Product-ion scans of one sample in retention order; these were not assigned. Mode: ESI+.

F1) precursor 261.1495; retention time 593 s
98.9774;999
99.9773;492
158.9920;69
159.0008;310
160.0479;138
197.9701;77
201.0628;776
242.9679;85

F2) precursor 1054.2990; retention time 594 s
221.0817;28
281.0506;45
295.1036;14
341.0184;28
355.0697;141
369.1229;19
415.0249;13
429.0892;57
489.0665;6
503.1005;48
508.5809;120
509.5857;68
510.5804;17
510.6024;9
577.1203;20
652.6275;8
1030.9064;21
1035.9242;14
1037.2845;13
1054.2998;999

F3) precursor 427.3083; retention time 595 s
83.0903;38
88.1155;29
109.1034;54
121.0985;46
135.1100;24
139.1203;37
185.1182;283
247.2472;33
265.2489;420
265.2762;51
273.2974;69
297.2297;72
300.3269;54
315.2488;74
331.2438;114
338.3744;19
339.3827;115
357.3944;197
373.2653;161
383.1824;92
391.2531;144
409.2918;169
410.3681;42
427.3100;999

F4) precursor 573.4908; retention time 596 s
135.1133;6
177.1681;7
219.2079;6
263.2372;13
311.2559;11
319.2537;9
528.3492;8
535.6027;107
552.9447;9
573.4882;999

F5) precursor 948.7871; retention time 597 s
265.2480;9
381.3080;13
439.3700;10
449.3597;18
465.3951;24
491.3645;10
491.3983;13
493.3881;137
495.4165;9
501.3864;22
503.4069;37
505.4284;29
505.4504;10
508.5714;13
509.3876;19
601.5197;29
603.5295;115
679.5856;20
746.6448;9
748.6383;20
763.6682;53
785.6594;14
791.6617;14
792.6708;80
802.6997;9
803.6987;69
866.6868;12
948.7894;999

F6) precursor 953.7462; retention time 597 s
487.3965;23
509.5758;28
682.5223;24
684.5190;41
725.5904;21
753.5992;57
766.6151;68
768.6437;82
792.7449;64
795.6069;47
795.6375;25
796.6082;27
797.6228;346
807.6442;20
808.6168;20
808.6533;40
808.6802;35
809.6628;22
813.6100;22
841.6151;34
846.5714;34
848.7958;964
853.6490;88
853.6797;60
907.7034;19
907.7327;70
907.7608;77
953.7344;999

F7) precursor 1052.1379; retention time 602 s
184.0731;22
264.2695;36
508.5827;999
615.6289;25
625.6353;31
632.6353;44
633.6423;60
651.6453;26
1033.9247;667
1052.1381;959

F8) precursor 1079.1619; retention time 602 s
184.0706;26
264.2673;47
265.2717;34
508.5835;418
535.5958;25
631.6240;43
632.6335;68
633.6321;26
651.6416;32
652.6617;40
1060.9413;999
1079.1525;386

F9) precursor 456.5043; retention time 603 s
283.3179;22
300.3270;265
301.3298;999
302.3310;843
329.3711;26
330.3544;31
330.3676;26
339.3807;22
357.3914;95
358.3961;141
456.5065;824

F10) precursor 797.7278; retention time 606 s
264.2674;16
265.2682;11
285.2443;11
495.4363;11
496.4503;17
497.4448;20
498.4672;13
521.4438;20
522.4582;85
523.4635;151
524.4710;150
525.4791;99
526.4801;74
538.4758;12
549.4983;18
550.4974;68
551.4895;109
552.4971;116
553.5132;36
554.5170;31
580.5164;16
580.5557;16
605.6021;10
616.6090;14
617.5997;40
617.6287;13
635.6131;25
797.7362;999

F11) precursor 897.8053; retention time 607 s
203.1798;42
269.2264;49
287.2370;77
288.2415;47
311.2581;51
313.2697;29
337.2747;25
339.2905;52
340.2912;33
549.4850;44
550.4938;66
573.4855;45
574.4904;84
575.5053;594
576.5074;999
597.4879;200
598.4927;412
599.5048;278
600.5082;559
601.5194;126
602.5221;276
623.5006;50
624.5092;147
625.5182;135
626.5225;327
862.7423;68
880.7512;800
894.9056;40

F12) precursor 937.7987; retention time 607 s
59.0628;45
598.4808;16
850.8167;11
852.7142;541
934.7782;13
937.8043;999

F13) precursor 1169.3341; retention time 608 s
59.0605;35
508.5896;52
509.5785;9
509.6008;9
522.5901;26
522.6052;13
523.6134;52
534.5994;265
535.6094;129
535.6262;44
891.2348;34
1169.3291;999

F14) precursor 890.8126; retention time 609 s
59.0636;19
88.1120;58
508.5869;6
550.4899;9
603.5394;6
830.7141;10
830.7571;7
890.8053;999

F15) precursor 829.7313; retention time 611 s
313.2788;16
317.2447;10
499.4549;13
517.4631;9
547.4709;12
549.4968;17
550.5890;154
551.4972;8
551.5276;8
551.5941;371
573.4913;140
575.5009;23
575.5458;8
601.5034;10
601.5314;21
649.6461;16
811.6832;23
811.7247;45
829.7256;999

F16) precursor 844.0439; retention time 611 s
116.1450;38
124.9993;234
184.0703;999
523.6222;80
564.6185;496
565.5940;249
565.6168;166
573.5074;250
659.5812;447
659.6114;537
825.7847;200
826.7106;300

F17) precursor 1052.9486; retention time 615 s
522.5889;24
601.5064;10
606.6012;16
606.6344;19
615.6244;23
624.6261;44
624.6458;14
632.6282;26
633.6404;11
634.6487;114
652.6609;270
768.6582;29
794.6824;12
795.6678;30
795.6937;46
796.6703;20
796.7042;86
878.7793;16
903.7778;13
904.7481;55
904.7794;14
911.9048;22
1001.7961;22
1001.8511;30
1034.8960;24
1034.9259;56
1034.9625;59
1052.9421;999

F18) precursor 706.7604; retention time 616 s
59.0619;31
184.0713;58
284.2882;25
312.3405;17
340.3531;10
409.4387;13
437.4379;13
550.5981;13
629.5282;20
648.7028;424
660.7303;11
688.7032;10
688.7675;48
689.6697;11
689.7117;129
706.7548;999

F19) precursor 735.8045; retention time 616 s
88.1135;58
184.0721;42
648.7015;999
735.8042;540

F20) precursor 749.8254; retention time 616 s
102.1256;132
184.0730;21
326.3332;49
340.3518;45
361.2733;23
477.5088;26
522.6118;21
537.5894;21
634.5853;38
648.6520;23
648.7039;879
648.7476;23
651.5416;23
662.7152;449
714.7753;49
732.7589;80
732.8120;49
749.8183;999

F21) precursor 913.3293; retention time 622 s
599.5031;10
600.5125;7
607.8511;22
608.8597;265
609.8673;276
610.8745;225
611.8812;148
612.8820;129
613.5279;9
613.8914;49
615.5354;18
616.5449;10
895.7791;8
896.7906;6
913.3234;999

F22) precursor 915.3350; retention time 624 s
609.8685;99
610.8737;691
611.8805;717
612.8867;521
613.8937;236
614.8976;35
912.4097;16
915.3354;999

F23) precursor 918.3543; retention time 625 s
611.9047;53
612.8855;344
613.8916;999
614.8993;348
615.5192;21
615.8945;54
915.4182;39
918.3527;797

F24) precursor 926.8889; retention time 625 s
536.6129;999
599.5037;25
601.5192;127
603.5364;23
604.5383;30
605.5410;32
627.5331;157
629.5490;154
909.7889;102

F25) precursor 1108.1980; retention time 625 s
536.6136;812
1090.0471;19
1108.1989;999

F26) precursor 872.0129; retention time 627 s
184.0712;700
185.0745;76
313.2742;59
480.5492;49
481.5135;147
536.6137;424
537.6113;207
572.4996;54
573.4972;331
574.4994;107
574.5159;80
575.5045;391
589.5032;136
592.6395;136
592.6561;286
593.6500;999
593.6832;354
598.4935;82
599.5057;82
600.4910;82
601.5204;192
603.5351;220
687.6246;44
853.7659;131
854.7188;164
854.8447;33
855.7452;278

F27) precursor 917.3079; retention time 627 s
611.8807;206
612.8853;999
613.8920;779
614.8961;127
914.4094;28

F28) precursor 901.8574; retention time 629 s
263.2359;30
265.2543;23
339.2899;30
340.2920;20
552.5046;21
576.5054;22
577.5196;40
578.5242;67
599.5055;71
600.5092;131
601.5197;650
602.5228;999
603.5358;412
604.5380;691
605.5548;22
606.5541;37
627.5334;38
628.5387;94
866.7726;56
884.7811;381
898.9187;31

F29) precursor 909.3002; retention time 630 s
579.5596;46
580.5369;37
601.5145;163
602.5342;155
603.5306;68
603.5653;40
604.5403;174
604.8282;107
604.8480;31
605.8162;37
605.8472;203
606.8480;208
607.8284;47
607.8589;107
608.8568;164
609.8624;93
609.8760;50
610.8568;50
610.8963;58
611.8732;37
613.8849;44
627.5340;75
628.5283;48
884.7838;53
901.7838;34
901.8106;52
906.8680;46
909.3030;999

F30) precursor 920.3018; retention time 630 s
613.8928;314
614.8970;850
615.9003;999
616.8978;39

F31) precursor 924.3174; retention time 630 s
311.2388;7
577.5220;11
579.5311;139
603.5333;22
614.9017;5
623.5082;23
625.5231;11
634.8701;7
635.8602;9
651.5325;25
907.7785;20
924.3137;999

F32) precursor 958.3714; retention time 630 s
59.0635;28
88.1139;15
663.4334;11
675.5262;7
676.5546;9
677.5480;7
857.7178;8
955.3162;13
955.7002;18
958.3765;999

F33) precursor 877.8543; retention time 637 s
265.2527;43
266.2557;22
575.5041;141
576.5075;261
577.5181;775
578.5214;999
579.5349;93
580.5363;166
603.5342;570
604.5380;824
605.5515;43
606.5526;97
860.7809;126
875.0048;41

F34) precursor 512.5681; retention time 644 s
339.3796;48
340.3777;41
356.3866;182
357.2496;27
357.3922;840
358.3937;999
512.5687;715

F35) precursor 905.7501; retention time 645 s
577.5175;131
578.5227;231
603.5347;290
604.5388;566
605.5504;579
606.5542;999
631.5673;104
632.5695;246
888.8070;71
902.9448;21
905.7395;34

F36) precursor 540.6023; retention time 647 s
300.3262;392
301.3300;999
302.3338;580
540.6014;869

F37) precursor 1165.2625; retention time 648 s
564.6448;638
565.6479;580
633.6432;18
634.6508;26
650.6761;18
651.6523;74
651.6782;36
652.6483;34
652.6702;22
654.6733;13
909.7717;16
909.8027;16
910.8364;33
1105.1655;23
1147.0109;34
1147.0527;89
1147.9928;18
1165.2655;999

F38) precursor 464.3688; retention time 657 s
74.0981;999
149.0223;35
342.0247;79
405.2153;57
429.0838;30
447.1024;60

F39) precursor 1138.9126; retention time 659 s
459.2467;52
502.2910;521
752.5559;342
870.6605;11
1138.9143;999

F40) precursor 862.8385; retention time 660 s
536.6043;80
561.5342;119
563.5392;883
565.5558;543
565.5861;93
575.4822;55
575.5111;173
577.5112;106
577.5388;138
589.5589;999
591.5359;60
591.5721;319
592.6757;62
603.5216;121
605.5410;61
677.6313;155
689.6623;63
743.6245;43
761.5929;67
761.8137;81
775.5096;44
775.8532;115
795.7783;44
827.7736;52
845.7482;54
845.8086;120
845.8401;69
845.8861;74

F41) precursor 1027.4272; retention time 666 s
633.9290;99
634.9334;999
635.9396;92
759.0105;23
760.0121;113
902.3429;30
1027.4315;734

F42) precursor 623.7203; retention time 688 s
300.3264;999
301.3293;797
338.3813;29
339.3816;35

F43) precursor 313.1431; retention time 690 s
59.0608;23
65.0414;39
88.1125;30
91.0548;847
105.0293;73
121.0330;20
121.0997;21
149.0222;999
187.0319;39
205.0840;353
222.1197;34
226.9899;45
227.9966;67
239.0739;49
244.9511;41
253.1265;27
253.2243;52
263.2323;31
269.0349;117
281.2475;40
295.2210;50
296.1902;24
296.2064;35
296.2336;33
313.1452;665

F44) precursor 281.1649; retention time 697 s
121.0287;40
122.0311;32
123.0330;30
149.0232;604
150.0260;811
151.0278;999
205.0865;36
206.0886;64
207.0917;179
281.1634;227

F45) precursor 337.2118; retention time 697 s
59.0620;999
254.1554;24
337.2137;707

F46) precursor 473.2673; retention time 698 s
59.0627;187
88.1117;67
357.1448;45
357.1622;30
361.1746;30
361.1987;15
394.8867;16
412.9883;64
413.2628;209
415.0317;16
415.2762;16
417.2502;16
417.2646;32
473.2722;999

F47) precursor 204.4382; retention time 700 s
62.9295;26
67.9346;42
79.0582;40
81.0715;44
85.9453;85
95.0879;64
102.9664;32
103.0937;24
103.9554;120
105.0678;51
109.9443;33
110.9522;42
123.0799;168
127.9551;599
131.9627;34
141.0870;82
144.0552;20
149.0236;78
151.0776;104
162.9653;30
169.0856;324
169.9654;999
185.9779;26
186.9927;675
187.0952;112
187.9666;64

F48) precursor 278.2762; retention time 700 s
98.9750;105
121.0278;38
149.0223;999
158.0121;235
205.0841;207
218.0341;28
218.0645;39

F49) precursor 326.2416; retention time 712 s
59.0506;55
88.1121;455
89.1157;28
102.1279;43
107.9653;26
127.0846;25
155.0310;179
173.0401;29
181.0142;42
183.1058;23
224.9766;42
229.1020;99
239.1549;39
265.9505;79
265.9889;84
266.0073;26
266.9771;41
267.1288;36
284.1597;32
285.1687;999
291.1979;32
298.9924;73
309.2265;484

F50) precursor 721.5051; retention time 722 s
59.0621;14
256.3021;5
272.2957;16
273.2988;10
397.2763;14
451.2150;15
580.5376;19
606.5541;101
721.5007;999

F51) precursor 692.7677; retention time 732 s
300.3267;20
301.1407;84
302.1448;55
328.3572;845
356.3882;148
370.4053;40
413.2678;171
414.2700;274
538.5900;26
577.5186;161
692.7636;999

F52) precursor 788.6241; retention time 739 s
184.0727;105
603.5354;147
788.6147;999

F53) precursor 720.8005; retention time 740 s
272.2944;146
300.3253;130
310.3458;7
314.3391;17
328.3591;6
338.3795;8
340.3951;26
356.3897;29
398.4349;6
579.5321;32
605.5515;127
703.5344;7
720.7960;999

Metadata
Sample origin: Mus musculus
Material: sciatic nerve
Strain: C57BL/6
Time: 24 weeks of age
Treatment: high-fat diet, diet reversed to control
Data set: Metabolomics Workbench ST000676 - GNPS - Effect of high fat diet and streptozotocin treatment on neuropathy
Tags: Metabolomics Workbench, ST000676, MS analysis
